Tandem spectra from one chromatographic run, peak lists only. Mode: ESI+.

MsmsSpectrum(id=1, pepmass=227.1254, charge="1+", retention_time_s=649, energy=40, peaks=[(90.9770,10000),(158.9641,1843),(227.1240,336)])

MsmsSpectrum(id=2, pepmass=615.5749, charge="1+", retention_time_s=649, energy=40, peaks=[(67.0547,5758),(69.0704,5071),(81.0702,7681),(95.0856,7811),(300.9409,6315),(300.9836,9592),(303.2285,10000),(313.2740,6062),(337.2736,5185),(359.2544,8018)])

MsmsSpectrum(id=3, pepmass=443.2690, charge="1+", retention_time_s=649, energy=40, peaks=[(56.9655,1662),(71.9523,308),(90.9771,628),(112.9916,452),(131.0012,357),(300.9523,303),(323.2258,3241),(341.2362,10000),(342.2393,811),(355.2527,853),(359.2463,2116),(397.2611,1837),(443.2675,2395)])

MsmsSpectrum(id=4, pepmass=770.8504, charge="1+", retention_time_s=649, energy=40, peaks=[(60.0816,497),(86.0970,2299),(90.9773,700),(124.9998,2087),(158.9646,417),(184.0735,10000),(226.9519,471),(300.9706,1823),(710.6902,381)])

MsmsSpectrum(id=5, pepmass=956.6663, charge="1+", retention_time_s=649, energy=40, peaks=[(112.9130,1774),(123.9104,1600),(142.8201,1493),(300.9613,7222),(301.0194,1797),(551.9027,1849),(647.3647,10000),(710.7239,1704),(792.1365,1722)])

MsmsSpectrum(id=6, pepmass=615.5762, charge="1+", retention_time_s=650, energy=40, peaks=[(57.0705,7656),(67.0548,6877),(69.0706,4437),(71.0862,5170),(81.0702,5496),(95.0855,5466),(300.9666,10000),(303.2300,7463),(313.2735,7364),(337.2744,6168),(359.2559,9188)])

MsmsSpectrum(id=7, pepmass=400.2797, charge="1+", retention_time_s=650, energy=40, peaks=[(90.9771,10000),(216.0925,316),(216.1189,594),(332.2922,5117),(333.2964,594)])

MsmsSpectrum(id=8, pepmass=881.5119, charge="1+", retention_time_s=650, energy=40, peaks=[(124.9375,633),(142.9481,330),(268.9797,618),(286.9900,10000),(300.9676,307),(305.0002,429),(463.2195,639),(881.5107,3608)])

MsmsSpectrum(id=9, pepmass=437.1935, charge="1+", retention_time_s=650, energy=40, peaks=[(61.9401,53),(67.0410,55),(81.0703,62),(90.9771,621),(124.9378,169),(300.9726,508),(301.2115,1356),(302.2109,94),(303.1216,97),(369.1999,306),(437.1956,10000)])

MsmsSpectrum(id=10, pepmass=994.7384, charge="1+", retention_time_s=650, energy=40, peaks=[(205.1937,1281),(206.2586,1412),(237.9381,1149),(300.9562,5596),(380.1001,1282),(685.4364,10000),(710.5617,1702)])

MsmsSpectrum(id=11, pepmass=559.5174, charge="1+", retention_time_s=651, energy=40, peaks=[(300.9760,147),(559.5168,10000)])

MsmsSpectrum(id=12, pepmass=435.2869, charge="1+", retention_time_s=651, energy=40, peaks=[(300.9594,183),(435.2861,10000)])

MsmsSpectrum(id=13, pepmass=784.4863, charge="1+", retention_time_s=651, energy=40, peaks=[(60.0814,403),(86.0969,2172),(124.9375,7124),(124.9998,1841),(142.9479,2441),(176.9925,580),(184.0732,10000),(185.0769,515),(198.9741,743),(346.2709,352),(448.2194,605),(461.2032,1185),(479.2140,694),(784.4814,4648)])

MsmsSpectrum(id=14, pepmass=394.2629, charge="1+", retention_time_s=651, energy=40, peaks=[(56.9655,437),(84.9602,4417),(96.9838,393),(128.0020,381),(282.1759,384),(300.9440,310),(300.9836,387),(327.2271,546),(346.2410,1011),(348.2571,2940),(362.2363,353),(364.2522,1993),(366.2681,10000),(367.2698,954)])

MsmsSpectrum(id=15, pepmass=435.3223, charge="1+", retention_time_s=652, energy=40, peaks=[(213.9933,2646),(214.0191,10000),(300.9814,2365)])

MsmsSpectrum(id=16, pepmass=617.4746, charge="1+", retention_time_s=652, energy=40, peaks=[(57.0705,4183),(67.0549,3666),(71.0865,2919),(81.0704,6418),(95.0861,3249),(109.1014,3749),(300.9347,3716),(300.9769,10000)])

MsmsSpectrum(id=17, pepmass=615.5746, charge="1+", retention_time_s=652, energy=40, peaks=[(57.0706,7366),(67.0547,5417),(69.0704,5378),(71.0863,5165),(81.0702,8953),(95.0858,8543),(300.9431,9425),(300.9872,9291),(303.2286,10000),(313.2737,6004),(337.2735,5807),(359.2554,9551)])

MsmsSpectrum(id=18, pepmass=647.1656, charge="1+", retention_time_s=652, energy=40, peaks=[(71.9260,10000),(71.9311,8293),(300.9703,4098)])

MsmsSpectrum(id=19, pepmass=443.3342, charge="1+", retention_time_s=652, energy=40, peaks=[(56.9653,239),(81.0706,65),(82.9450,61),(90.9771,483),(95.0859,75),(107.0856,62),(121.1008,56),(158.9644,146),(160.0753,72),(214.2078,93),(214.2453,400),(300.9514,113),(323.2263,437),(341.2363,1490),(342.2390,201),(355.2517,123),(359.2472,309),(397.2616,246),(443.3349,10000)])

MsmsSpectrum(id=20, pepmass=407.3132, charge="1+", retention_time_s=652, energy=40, peaks=[(57.0703,59),(135.0031,196),(215.2494,244),(215.2758,136),(300.9644,111),(347.2892,89),(407.3120,10000)])

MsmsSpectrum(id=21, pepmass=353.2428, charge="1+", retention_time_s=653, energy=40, peaks=[(56.9653,85),(80.9484,260),(90.9771,292),(158.9639,113),(216.9231,113),(226.9516,59),(300.9441,148),(300.9875,113),(321.2106,283),(339.2196,427),(353.2378,10000)])

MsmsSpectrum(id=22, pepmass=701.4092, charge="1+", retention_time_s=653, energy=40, peaks=[(60.0080,274),(77.9315,335),(164.8661,259),(180.1851,277),(300.9383,502),(300.9792,1698),(455.2507,263),(601.6032,304),(701.4056,10000)])

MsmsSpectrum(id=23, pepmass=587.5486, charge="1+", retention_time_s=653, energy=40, peaks=[(57.0705,60),(90.9771,199),(216.0764,107),(216.1031,125),(226.9524,65),(282.2783,54),(300.9508,53),(315.2275,192),(383.2133,70),(451.2000,117),(475.3142,61),(531.3784,71),(587.5485,10000)])

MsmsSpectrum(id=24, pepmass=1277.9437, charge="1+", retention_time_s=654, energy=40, peaks=[(115.9691,325),(157.9847,324),(300.9536,728),(300.9858,564),(433.3501,349),(615.4960,2507),(685.4366,10000),(686.4373,1050),(877.7877,355)])

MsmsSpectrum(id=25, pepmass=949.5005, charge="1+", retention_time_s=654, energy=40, peaks=[(91.0548,380),(95.0860,538),(124.9376,509),(164.9301,613),(268.9808,731),(286.9904,10000),(287.0249,547),(300.9832,695),(305.0011,385),(308.9711,792),(463.2183,480),(881.5101,7217),(881.7021,432),(882.5126,591)])

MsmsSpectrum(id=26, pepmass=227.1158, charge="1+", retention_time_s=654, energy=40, peaks=[(90.9770,10000),(158.9642,1879)])

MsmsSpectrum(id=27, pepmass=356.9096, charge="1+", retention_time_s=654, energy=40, peaks=[(73.0475,1987),(90.9772,10000),(91.0580,1759),(93.0545,306),(107.0527,618),(220.9347,5767),(270.9770,415),(287.0067,678),(288.9220,5977),(300.9810,590),(342.9957,471)])

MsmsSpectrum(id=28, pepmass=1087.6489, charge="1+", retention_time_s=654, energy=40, peaks=[(120.8434,313),(120.8541,269),(147.0804,251),(149.0601,142),(163.1120,1377),(203.1430,988),(219.1744,4006),(300.9609,1112),(647.3523,157),(710.1235,376),(1087.6465,10000)])

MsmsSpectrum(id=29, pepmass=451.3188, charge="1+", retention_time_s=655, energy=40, peaks=[(64.9779,94),(90.9772,417),(300.9561,279),(315.2276,945),(316.2286,76),(383.2107,175),(419.2717,70),(419.3284,884),(433.3055,79),(437.3372,78),(451.3146,10000)])

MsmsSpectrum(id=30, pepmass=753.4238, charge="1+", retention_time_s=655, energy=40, peaks=[(98.9019,520),(136.9315,868),(154.9422,1137),(172.9529,863),(262.2519,1642),(263.2556,826),(273.8629,653),(300.9788,1996),(685.4354,10000),(686.4366,1724),(692.4973,614)])

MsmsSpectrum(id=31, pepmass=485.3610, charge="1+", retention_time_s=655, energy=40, peaks=[(53.9267,213),(53.9299,178),(64.9780,58),(83.0446,56),(90.9769,102),(181.2332,60),(219.0633,203),(266.7094,53),(300.9461,246),(300.9887,123),(388.3985,54),(453.3352,63),(485.3607,10000)])

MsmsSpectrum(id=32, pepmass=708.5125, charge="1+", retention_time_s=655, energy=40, peaks=[(57.0707,3213),(68.9890,3154),(82.0040,3298),(91.9324,3655),(196.1042,3019),(251.0474,4153),(300.9505,7974),(327.0776,8542),(352.6808,3703),(383.1378,5121),(439.2042,6477),(495.2674,7862),(504.5537,3371),(551.3106,3669),(607.3857,6252),(648.5046,3064),(663.4504,10000)])

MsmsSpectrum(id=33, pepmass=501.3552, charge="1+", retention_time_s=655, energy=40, peaks=[(86.0969,696),(90.9772,4510),(92.9812,338),(158.9642,715),(226.9524,1232),(228.9566,1022),(300.9565,2062),(357.2776,376),(375.2870,10000),(376.2918,631),(461.2068,345)])

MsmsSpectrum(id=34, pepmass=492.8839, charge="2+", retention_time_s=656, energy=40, peaks=[(90.9772,6943),(109.1015,313),(220.9348,4868),(226.9526,447),(288.9222,10000),(300.9571,873),(356.9094,799),(710.1194,308)])

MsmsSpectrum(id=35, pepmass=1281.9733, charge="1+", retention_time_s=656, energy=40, peaks=[(300.9549,1913),(334.2433,342),(358.9032,341),(619.5261,1031),(685.4356,10000),(686.4413,1431),(687.4377,529),(710.8372,605)])

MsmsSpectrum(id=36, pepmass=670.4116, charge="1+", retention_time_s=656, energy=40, peaks=[(64.0645,2491),(95.0857,3839),(105.0686,2427),(123.8855,2530),(223.0006,2732),(300.9806,10000),(302.0466,2627),(331.1781,3011),(333.9326,2531),(337.2334,4034),(339.1554,3302)])

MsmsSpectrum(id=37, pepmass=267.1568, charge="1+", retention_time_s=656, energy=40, peaks=[(57.0705,610),(62.9822,382),(71.0860,372),(81.0702,432),(95.0854,362),(136.0615,359),(213.9476,183),(216.8014,362),(216.8404,656),(267.1562,10000)])

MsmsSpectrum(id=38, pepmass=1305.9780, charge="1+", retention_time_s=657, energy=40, peaks=[(93.9408,551),(239.8266,673),(300.9534,4265),(562.3565,718),(643.5251,2047),(685.4350,10000),(686.4395,1058),(710.3691,792),(710.4861,1084)])

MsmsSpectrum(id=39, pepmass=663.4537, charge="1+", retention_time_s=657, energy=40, peaks=[(57.0707,4592),(91.0546,417),(147.1169,634),(233.0357,515),(251.0468,1454),(300.9576,598),(327.0781,10000),(328.0805,328),(383.1407,7651),(439.2037,8242),(440.2052,369),(495.2661,6494),(551.3286,7529),(607.3916,7456),(663.4545,2471)])

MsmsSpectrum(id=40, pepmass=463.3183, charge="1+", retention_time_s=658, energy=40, peaks=[(139.0750,51),(300.9458,101),(300.9887,62),(327.2278,92),(463.3176,10000)])

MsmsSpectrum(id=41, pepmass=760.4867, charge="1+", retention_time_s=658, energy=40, peaks=[(86.0970,1219),(124.9377,4280),(125.0002,983),(142.9482,1005),(184.0736,5615),(430.2110,367),(437.2042,10000),(438.2078,797),(760.4847,5640)])

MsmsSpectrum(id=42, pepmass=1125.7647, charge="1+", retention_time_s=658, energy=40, peaks=[(85.0450,453),(159.9667,539),(190.8733,483),(206.7750,550),(300.9705,1636),(405.0930,643),(463.3178,5591),(554.8384,475),(573.1757,532),(631.7636,573),(685.4361,10000),(686.4368,1482),(686.5709,601),(785.4879,1194),(786.4882,727),(787.2555,627),(795.6857,710),(983.6763,592),(1125.7806,643)])

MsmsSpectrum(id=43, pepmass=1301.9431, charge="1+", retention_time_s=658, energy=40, peaks=[(215.2583,2751),(300.9437,489),(300.9846,418),(639.4960,4177),(640.4980,453),(685.3015,360),(685.4362,10000),(686.4363,1160)])

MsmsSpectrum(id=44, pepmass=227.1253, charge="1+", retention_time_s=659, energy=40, peaks=[(90.9770,10000),(158.9642,1844)])

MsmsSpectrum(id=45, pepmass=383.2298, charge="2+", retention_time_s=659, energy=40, peaks=[(57.0707,4016),(91.0546,411),(147.1169,3086),(152.0621,495),(153.0698,750),(233.0362,1144),(251.0475,581),(269.0254,588),(287.0355,1687),(300.9777,356),(305.0464,1053),(327.0781,10000),(328.0815,1172),(369.2147,5449),(369.7162,2566),(376.2226,1011),(376.7241,490),(378.2195,1150),(378.7204,488),(475.1934,343),(549.2678,571),(567.2756,964)])

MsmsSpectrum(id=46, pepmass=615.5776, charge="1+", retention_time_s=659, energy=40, peaks=[(57.0707,5706),(67.0549,4631),(69.0705,4903),(71.0863,6338),(81.0704,8334),(95.0859,10000),(300.9711,9203),(303.2310,5894),(313.2736,6432),(337.2753,6001),(359.2558,9708)])

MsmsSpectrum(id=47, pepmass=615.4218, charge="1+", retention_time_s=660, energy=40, peaks=[(57.0705,5032),(67.0548,6270),(81.0703,9290),(95.0858,10000),(300.9760,7490),(303.2278,4375),(313.2736,4830),(359.2565,6340)])

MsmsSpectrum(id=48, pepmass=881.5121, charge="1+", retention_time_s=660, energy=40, peaks=[(124.9378,567),(268.9799,476),(286.9904,10000),(300.9568,439),(305.0019,433),(463.2198,534),(881.5129,3513)])

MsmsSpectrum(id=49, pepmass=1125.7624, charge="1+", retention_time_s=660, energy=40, peaks=[(100.9561,569),(124.9364,493),(300.9393,1127),(300.9815,2273),(463.3206,4734),(464.3209,482),(566.2148,693),(632.2829,527),(685.4357,10000),(686.4274,803),(710.1769,1065),(785.4861,1492)])

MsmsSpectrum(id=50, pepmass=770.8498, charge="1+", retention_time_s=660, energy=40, peaks=[(60.0816,375),(81.0702,345),(86.0971,2382),(90.9769,1022),(125.0003,2039),(158.9649,776),(163.1467,338),(184.0735,10000),(226.9524,527),(300.9382,1086),(300.9815,2264),(362.9270,561),(430.9171,390),(433.2307,633),(714.2449,1071)])

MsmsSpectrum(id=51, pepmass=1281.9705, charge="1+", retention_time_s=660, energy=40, peaks=[(213.9545,2219),(213.9809,815),(300.9752,722),(619.5263,612),(685.2995,416),(685.4348,10000),(686.4400,1204),(687.4430,382)])

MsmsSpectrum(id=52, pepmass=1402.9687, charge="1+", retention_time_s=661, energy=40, peaks=[(162.9544,885),(217.0599,858),(300.9444,4580),(300.9879,2773),(337.2747,1087),(348.1668,1109),(435.9809,1157),(599.5042,10000),(709.8030,2681),(779.0196,1173),(973.0529,1061),(1148.1649,1104)])

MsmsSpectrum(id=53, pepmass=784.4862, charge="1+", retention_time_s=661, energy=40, peaks=[(60.0815,388),(86.0970,2191),(124.9377,6064),(125.0001,1830),(142.9482,1931),(167.9800,1494),(176.9925,596),(184.0736,10000),(185.0773,479),(185.9907,423),(198.9748,513),(300.9750,355),(325.2113,400),(439.2228,463),(448.2216,400),(461.2044,1331),(479.2153,450),(504.2460,332),(784.4838,6562)])

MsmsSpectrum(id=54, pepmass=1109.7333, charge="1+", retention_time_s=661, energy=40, peaks=[(188.0446,427),(300.9689,821),(447.2868,10000),(448.2930,392),(685.4357,2261)])

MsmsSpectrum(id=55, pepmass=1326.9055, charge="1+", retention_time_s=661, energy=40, peaks=[(147.1169,899),(251.0476,1871),(251.8557,585),(300.9734,3892),(327.0781,10000),(328.0812,2644),(383.1399,5356),(384.1445,1672),(439.2039,9307),(440.2079,4097),(495.2658,9810),(496.2693,4409),(551.3304,2415),(552.3340,1688),(607.3921,6040),(608.3947,5552),(663.4498,6572),(664.4550,9111),(710.9484,1440)])

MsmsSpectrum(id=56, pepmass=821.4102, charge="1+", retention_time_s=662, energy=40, peaks=[(184.0732,3715),(300.9383,3655),(300.9805,10000),(685.4356,5701),(709.7148,4023)])

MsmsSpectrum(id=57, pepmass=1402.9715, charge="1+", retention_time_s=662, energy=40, peaks=[(136.1628,886),(262.7104,1095),(300.9735,6582),(306.2780,1323),(337.2758,1630),(400.9669,1066),(599.5043,10000),(644.8826,1096),(659.3832,1101),(709.9957,1685),(710.4366,1082)])

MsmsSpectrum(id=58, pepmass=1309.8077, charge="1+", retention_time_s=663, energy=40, peaks=[(300.9412,738),(300.9844,995),(647.3626,9932),(648.3631,974),(685.4352,10000),(686.4391,1077),(710.5127,558)])

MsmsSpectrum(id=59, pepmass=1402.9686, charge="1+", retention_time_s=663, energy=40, peaks=[(128.8248,932),(165.8643,959),(300.9424,1837),(300.9852,3494),(306.2811,1780),(599.5048,10000),(1373.7262,1045)])

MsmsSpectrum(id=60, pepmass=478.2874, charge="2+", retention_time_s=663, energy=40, peaks=[(67.0549,1025),(73.0290,1039),(81.0705,1652),(83.0860,959),(90.9773,1561),(95.0860,1614),(97.0290,977),(98.9758,2238),(110.9760,1293),(128.9859,879),(158.9964,1691),(170.9969,2500),(300.9645,2521),(313.2055,909),(319.1945,3549),(337.2052,2623),(337.2716,1611),(338.1659,3243),(350.1668,10000),(350.6684,2658),(434.2593,2886),(709.8914,882)])

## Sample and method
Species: Triticum aestivum
MS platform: Thermo Q Exactive HF-X Orbitrap
Sample: extract: 80% methanol; method: positive polarity, C18; material: grain; strain: Zhoumai 22; chromatography: Reversed phase; Thermo Hypersil GOLD C18 (100 x 2.1mm, 1.9um); sample source: wheat grains
Title: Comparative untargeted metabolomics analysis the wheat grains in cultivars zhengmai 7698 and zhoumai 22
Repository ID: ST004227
